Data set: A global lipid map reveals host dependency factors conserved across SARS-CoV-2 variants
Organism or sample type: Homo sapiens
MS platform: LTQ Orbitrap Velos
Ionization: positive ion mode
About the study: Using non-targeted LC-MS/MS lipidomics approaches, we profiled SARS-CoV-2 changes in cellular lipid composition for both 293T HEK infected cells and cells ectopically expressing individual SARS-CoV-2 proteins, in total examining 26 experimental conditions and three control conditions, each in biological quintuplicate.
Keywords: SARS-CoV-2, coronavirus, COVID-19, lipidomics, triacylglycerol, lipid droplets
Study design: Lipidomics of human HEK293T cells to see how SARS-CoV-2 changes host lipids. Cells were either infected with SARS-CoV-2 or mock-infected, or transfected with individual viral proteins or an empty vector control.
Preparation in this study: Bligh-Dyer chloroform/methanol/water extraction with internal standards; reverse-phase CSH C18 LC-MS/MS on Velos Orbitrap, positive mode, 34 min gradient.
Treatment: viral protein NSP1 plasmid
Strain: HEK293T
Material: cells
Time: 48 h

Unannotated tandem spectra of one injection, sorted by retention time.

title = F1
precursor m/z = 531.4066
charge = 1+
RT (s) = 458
104.1072   3.3; 105.1109   1.5; 184.0740   100.0; 185.0776   33.6; 186.0784   23.0
472.2843   1.3; 512.3948   1.2; 513.3936   1.9; 531.4103   1.9

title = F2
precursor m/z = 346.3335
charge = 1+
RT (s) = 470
79.1112   3.7; 81.0742   9.2; 83.0914   7.5; 87.1222   3.9; 95.0839   6.7
96.0836   4.4; 98.1319   4.6; 101.0679   3.4; 107.0323   6.8; 109.1040   2.8
110.0700   3.9; 111.0742   6.5; 112.1111   4.4; 121.0779   17.5; 122.1414   7.0
123.1403   4.8; 124.1372   3.4; 125.0702   4.7; 135.1586   20.9; 136.0905   3.6
137.0277   2.6; 149.1743   12.9; 150.1577   5.8; 153.1087   3.9; 156.1362   2.7
158.1897   12.9; 163.1322   5.5; 164.2078   2.9; 184.2249   4.9; 254.2769   56.3
271.2639   13.8; 272.2710   100.0; 298.3035   18.6; 310.2673   4.3; 328.2607   17.7
329.2359   2.8

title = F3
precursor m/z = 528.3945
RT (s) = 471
104.1073   59.3; 134.9967   5.9; 152.0448   5.7; 184.0739   100.0; 184.9883   6.0
190.1104   6.3; 315.0415   6.3; 324.7550   5.9; 334.2784   6.1; 378.0483   6.9
501.2362   6.1; 511.3912   29.9

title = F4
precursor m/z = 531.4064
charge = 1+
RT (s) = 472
104.1072   42.9; 105.1105   11.1; 167.9800   2.5; 184.0738   100.0; 184.0987   1.3
185.0774   25.1; 185.9915   1.3; 186.0781   5.6; 258.1105   2.0; 347.3385   2.1
470.2644   1.4; 488.2756   1.2; 512.3931   10.5; 513.3958   2.3; 531.4065   6.3

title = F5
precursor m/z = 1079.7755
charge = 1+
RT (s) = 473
104.1072   66.3; 146.9821   3.5; 184.0742   1.1; 346.3337   1.7; 491.3026   1.9
492.3089   100.0; 493.3119   1.6; 543.4148   1.0; 550.3735   1.1; 551.3826   44.8

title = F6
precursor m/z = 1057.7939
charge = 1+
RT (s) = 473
104.1071   53.9; 125.0000   1.1; 184.0736   71.2; 258.1105   2.1; 346.3339   1.8
511.3896   13.9; 528.3937   2.2; 529.4003   100.0; 530.4033   1.7; 543.4160   1.4

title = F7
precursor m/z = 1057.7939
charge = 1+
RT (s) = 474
511.4451   18.0; 528.7000   7.8; 529.6824   100.0; 530.5035   1.1; 543.4642   7.5
631.6302   2.4; 632.5165   24.7; 998.7288   1.3

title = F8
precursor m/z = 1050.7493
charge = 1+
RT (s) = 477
104.1072   77.5; 124.9998   1.8; 184.0737   100.0; 258.1108   2.8; 339.2900   1.1
346.3334   1.1; 504.3450   10.1; 511.3890   8.0; 522.3563   58.8; 528.3973   1.2
529.4002   60.2

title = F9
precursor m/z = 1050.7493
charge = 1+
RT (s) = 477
504.3640   15.6; 511.4162   14.6; 522.3568   90.7; 523.3546   2.1; 528.4821   4.6
529.4082   100.0; 530.2515   1.3; 536.3680   7.7; 543.3801   6.5; 625.4401   21.8
631.6535   2.2; 632.5107   21.1; 991.7695   1.9; 1032.8500   1.1

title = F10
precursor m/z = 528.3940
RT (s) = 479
95.9396   3.1; 104.1072   49.0; 121.0162   2.7; 125.9088   2.7; 154.8786   3.0
162.9984   3.0; 184.0738   100.0; 190.0340   2.9; 214.9435   2.9; 252.1988   2.9
261.0482   3.2; 317.1451   2.9; 431.3570   2.9; 510.3887   5.3; 511.3899   6.2

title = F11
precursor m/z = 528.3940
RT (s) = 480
184.0543   36.9; 509.7249   7.3; 510.4148   100.0; 511.4177   26.6

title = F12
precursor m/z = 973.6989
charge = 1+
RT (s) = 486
346.3602   15.5; 426.2675   1.4; 469.4207   12.0; 485.7444   1.3; 487.3997   100.0
488.2369   2.9; 912.7137   2.7

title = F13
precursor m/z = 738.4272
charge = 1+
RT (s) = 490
166.1520   14.0; 184.0119   13.1; 195.2402   7.0; 253.2001   7.0; 272.1335   6.9
288.8933   9.6; 290.3582   25.9; 307.2170   27.2; 382.2440   11.0; 397.2713   13.5
443.4986   10.7; 457.2420   10.4; 464.2916   21.1; 468.6641   27.1; 472.2451   9.4
504.3484   9.4; 511.4839   22.8; 526.2917   8.8; 538.9665   26.2; 555.5752   10.8
609.2189   13.7; 613.9722   8.9; 638.5156   18.9; 640.5221   10.9; 653.2994   12.4
675.4797   11.0; 677.8343   14.7; 678.8110   16.2; 679.4214   100.0; 680.4962   8.6
682.2801   9.1; 688.5374   16.2; 691.8026   9.1; 703.6519   14.5; 719.6541   22.7
721.2471   88.0

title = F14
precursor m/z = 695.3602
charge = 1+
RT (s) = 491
184.0779   100.0; 185.0260   46.4; 263.1583   2.8; 268.2868   17.2; 311.3051   4.9
321.1219   6.2; 367.3722   10.8; 429.1784   10.5; 438.2592   23.4; 476.2350   9.5
477.5561   3.2; 481.9256   31.5; 493.3930   20.0; 506.4514   13.5; 507.5299   11.5
531.3108   10.5; 553.4485   21.2; 607.6357   18.3; 612.3492   18.6; 613.4243   56.9
632.4933   21.4; 634.3104   15.1; 635.4688   50.6; 638.2625   19.1; 639.4618   69.8
641.4030   12.0; 664.4636   14.0; 676.3726   19.8; 677.3091   69.0; 678.6608   16.0

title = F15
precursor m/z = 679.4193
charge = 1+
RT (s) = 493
379.3677   5.6; 401.3304   31.5; 573.5231   4.6; 574.5430   5.6; 618.1409   6.2
618.9177   4.4; 636.3982   4.3; 659.9822   6.3; 661.4691   100.0; 662.5294   92.0

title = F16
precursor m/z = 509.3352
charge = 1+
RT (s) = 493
184.0414   1.5; 447.4195   1.8; 448.3444   94.9; 449.0280   4.2; 453.4786   1.0
465.4589   3.5; 466.3873   100.0; 491.4228   16.3

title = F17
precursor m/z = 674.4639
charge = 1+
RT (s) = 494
323.1551   1.9; 362.3671   3.5; 379.1833   2.5; 418.1743   2.1; 434.2558   3.3
460.2403   1.9; 462.4285   3.1; 475.1635   1.6; 489.2046   7.1; 502.1054   1.5
519.5020   1.9; 524.4238   1.8; 527.3430   20.5; 531.3303   19.4; 532.1588   2.4
543.7590   11.2; 544.7744   36.6; 545.3911   100.0; 576.3322   1.5; 583.4854   18.7
589.4023   21.1; 597.4224   2.4; 600.1090   11.7; 601.2240   91.1; 602.9197   3.2
613.1420   3.7; 614.2380   12.8; 615.3737   17.1; 616.3278   10.7; 618.2956   1.6
624.5936   2.0; 626.5770   1.8; 639.5174   39.0; 655.5066   7.5; 656.4308   19.4
657.3123   65.6

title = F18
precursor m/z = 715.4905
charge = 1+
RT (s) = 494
242.7529   12.7; 281.2744   24.3; 306.0438   20.7; 341.3967   18.0; 377.2327   12.3
451.2568   19.1; 459.3699   31.9; 467.3312   21.0; 495.2845   16.0; 501.4962   12.8
524.8647   16.0; 527.4571   45.6; 545.7502   13.7; 548.6058   19.7; 556.2676   14.2
557.6597   12.4; 560.4384   21.5; 576.1801   24.1; 612.2483   31.2; 623.9911   17.9
628.4533   14.9; 631.3431   19.0; 633.3939   56.4; 647.2076   13.1; 655.3748   100.0
657.5067   49.7; 671.3687   23.6; 672.4742   28.3; 677.4501   27.0; 678.8863   11.8
679.5890   21.5; 689.2481   31.2; 692.2573   23.7; 697.1075   30.2; 697.8433   83.2
698.6323   71.4

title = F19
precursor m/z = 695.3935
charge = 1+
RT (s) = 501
173.0650   30.0; 184.1108   49.9; 307.1166   16.5; 311.2195   22.6; 328.8431   32.1
362.7255   29.3; 403.3513   27.8; 409.4240   19.1; 433.3984   28.8; 492.4583   24.4
506.4570   23.9; 510.4378   15.1; 520.5232   17.7; 531.3120   18.7; 537.3838   31.3
549.2883   21.9; 551.5762   40.8; 554.5308   16.8; 559.9583   37.4; 561.1646   23.4
563.4727   39.1; 579.4420   29.4; 581.5445   20.9; 607.5733   46.5; 609.8395   32.5
611.2435   15.8; 612.8188   89.9; 613.4326   100.0; 621.4962   16.6; 627.3027   19.6
634.3962   19.8; 635.2787   17.2; 636.3375   34.3; 637.2815   51.3; 639.4265   52.7
677.0447   52.5

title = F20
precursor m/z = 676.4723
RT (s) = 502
184.0202   100.0; 185.1109   1.9; 266.1669   2.9; 276.2121   4.2; 329.2795   1.8
372.1711   1.9; 377.3121   4.0; 394.2753   2.2; 401.2422   2.6; 412.2791   3.9
451.2699   2.8; 452.6825   3.2; 470.3899   2.0; 503.5048   2.2; 531.1583   3.9
532.4139   3.6; 535.5684   4.5; 542.4654   1.7; 546.4611   3.6; 547.2156   3.7
559.1655   2.8; 560.3084   2.5; 582.4225   3.3; 588.7410   2.0; 591.1940   8.0
593.6807   3.7; 600.5993   4.0; 615.5532   4.1; 616.7032   16.7; 617.6375   5.5
618.4554   1.9; 620.4684   2.9; 656.5240   2.7; 658.3753   17.7; 659.6331   14.8
667.7265   9.0

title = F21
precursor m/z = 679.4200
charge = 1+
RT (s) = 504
176.1013   1.5; 177.1137   1.5; 184.0364   1.9; 186.1710   2.1; 256.1126   1.3
280.2209   1.6; 289.1889   2.2; 291.2859   1.3; 292.1976   5.9; 315.8939   2.5
354.3344   1.9; 383.9789   1.6; 401.2427   3.1; 402.3214   1.5; 411.8653   3.5
448.2713   1.5; 471.5253   1.8; 518.5823   1.5; 519.5907   1.5; 538.5308   2.5
545.3572   1.4; 561.6340   1.2; 587.5361   1.3; 589.5325   1.2; 594.2094   1.2
597.2468   2.4; 617.5829   1.8; 618.5071   3.1; 620.6638   1.9; 623.7029   1.6
633.5679   1.7; 644.4131   2.4; 645.6508   1.2; 660.4426   5.7; 661.5434   20.2
662.4993   100.0

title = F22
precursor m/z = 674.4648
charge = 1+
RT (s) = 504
164.0216   4.3; 224.0065   6.8; 266.2464   4.4; 271.1549   5.4; 326.2523   3.9
337.1439   4.2; 362.8810   4.8; 415.6772   10.6; 419.7712   6.6; 421.5167   5.9
501.2168   4.2; 527.4323   7.3; 531.3232   29.3; 532.4185   11.5; 533.3697   20.9
534.4131   4.2; 544.1690   7.9; 545.4614   8.8; 551.4879   11.7; 556.9182   5.3
574.8973   5.6; 585.1313   5.7; 589.3036   5.5; 592.3705   10.2; 593.1364   7.6
613.1428   4.0; 614.2675   8.8; 615.4399   100.0; 616.6017   13.9; 629.9196   4.4
631.3531   44.3; 632.4863   6.7; 639.6501   6.6; 641.6605   4.4; 656.3943   17.6
657.4859   36.2

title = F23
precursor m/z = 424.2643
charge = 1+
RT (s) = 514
105.0485   11.8; 225.1246   39.3; 301.1686   100.0; 329.2160   10.0; 407.3777   1.3

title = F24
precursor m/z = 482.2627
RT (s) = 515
104.1071   19.8; 133.0866   1.2; 167.9799   40.1; 181.7997   1.1; 184.0745   3.5
218.1286   1.2; 254.8204   1.1; 295.1364   1.1; 421.2095   84.4; 421.2509   2.1
424.1458   0.9; 439.2197   2.8; 443.4037   1.2; 459.4398   1.0; 482.2612   100.0

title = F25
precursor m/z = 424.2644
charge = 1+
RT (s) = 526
105.0835   8.6; 151.1010   1.2; 171.0340   1.5; 192.1917   1.3; 225.0841   32.2
268.2320   1.4; 298.1031   1.1; 301.1837   100.0; 301.8875   1.8; 303.2872   1.2
310.2863   1.4; 329.3185   8.5; 339.1475   3.3; 362.3233   1.5; 364.4347   3.2
366.4205   1.6; 382.0461   1.1; 388.2464   1.3; 407.3567   14.4

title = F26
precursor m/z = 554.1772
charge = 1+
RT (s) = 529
175.0936   3.9; 184.0455   8.0; 186.0489   5.1; 200.1666   6.3; 243.1380   6.3
292.1111   4.8; 296.1583   7.0; 310.0907   6.1; 311.3522   8.1; 313.2922   14.3
327.1929   8.8; 379.2973   4.8; 382.3106   9.6; 393.8189   8.1; 402.3385   4.1
403.3605   8.4; 408.2688   4.4; 422.3546   8.2; 436.4258   8.1; 467.3131   14.8
469.3362   20.7; 472.5059   10.6; 475.2893   3.9; 478.4889   5.4; 491.8402   6.1
493.4825   8.7; 495.4442   11.2; 496.1827   10.7; 508.3544   6.6; 511.3627   23.4
518.4508   5.0; 533.8121   19.2; 535.4662   5.6; 536.5197   42.0; 537.5214   100.0
541.6619   5.7

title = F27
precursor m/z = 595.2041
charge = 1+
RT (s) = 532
184.1821   6.9; 194.0757   8.4; 240.0716   10.1; 263.0262   8.7; 270.2838   10.2
292.8904   12.3; 297.3233   6.5; 303.1924   9.3; 305.2488   14.3; 316.2748   6.0
336.3581   8.8; 339.6660   8.9; 340.3638   9.3; 353.1861   6.4; 379.1897   11.9
380.2405   6.2; 422.5142   11.5; 424.2128   24.9; 428.3032   6.3; 432.5242   8.5
447.5177   24.0; 457.7618   26.4; 468.3813   16.6; 508.5492   8.9; 510.3760   49.4
513.2835   78.4; 521.8857   22.9; 535.3780   25.8; 536.7039   17.7; 537.5272   47.3
547.7704   25.6; 550.6838   15.7; 551.6092   6.9; 559.2655   11.5; 561.3569   10.2
577.4833   100.0

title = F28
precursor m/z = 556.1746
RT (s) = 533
114.8719   59.7; 134.0692   52.1; 139.0099   48.9; 145.0409   49.5; 147.0823   54.8
204.2383   62.3; 239.8649   62.7; 323.9891   100.0; 329.0008   62.3; 350.1346   55.1
443.1747   60.3; 454.3162   67.8; 489.5150   58.9; 511.2250   57.1

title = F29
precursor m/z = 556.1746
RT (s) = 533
192.1029   9.8; 219.1589   7.1; 221.2279   5.4; 257.3015   6.5; 283.2797   13.7
285.0593   12.6; 288.3380   8.8; 311.1761   16.1; 357.2106   8.2; 368.6869   5.9
371.2783   63.3; 378.1822   14.3; 380.6638   6.7; 382.2736   7.5; 384.2106   5.3
388.3059   9.3; 391.4236   5.9; 404.2682   6.3; 408.3091   4.9; 459.1846   6.5
463.3362   15.3; 470.2836   8.0; 473.1433   6.9; 494.3795   7.8; 496.4215   17.6
498.3260   45.0; 510.4289   7.7; 512.3623   10.3; 513.4543   27.3; 520.7057   8.1
521.3848   13.8; 524.5054   7.3; 537.5843   43.7; 538.6157   75.6; 539.4758   100.0
547.8041   11.8

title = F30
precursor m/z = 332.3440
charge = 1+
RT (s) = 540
85.9986   23.0; 88.0124   54.3; 90.9929   100.0; 106.0683   75.5; 108.0879   42.5
118.1155   19.6; 119.0265   7.0; 128.0898   19.4; 174.1813   40.2; 187.1813   77.2
194.9989   7.8; 204.0747   11.7; 233.1753   24.1; 235.1194   12.2; 240.9938   22.5
244.2546   17.2; 246.9467   42.3; 254.1699   9.9; 257.1890   9.1; 260.2673   21.8
270.2765   44.6; 274.1037   30.6; 279.3361   11.4; 287.2947   11.1; 315.3494   24.2
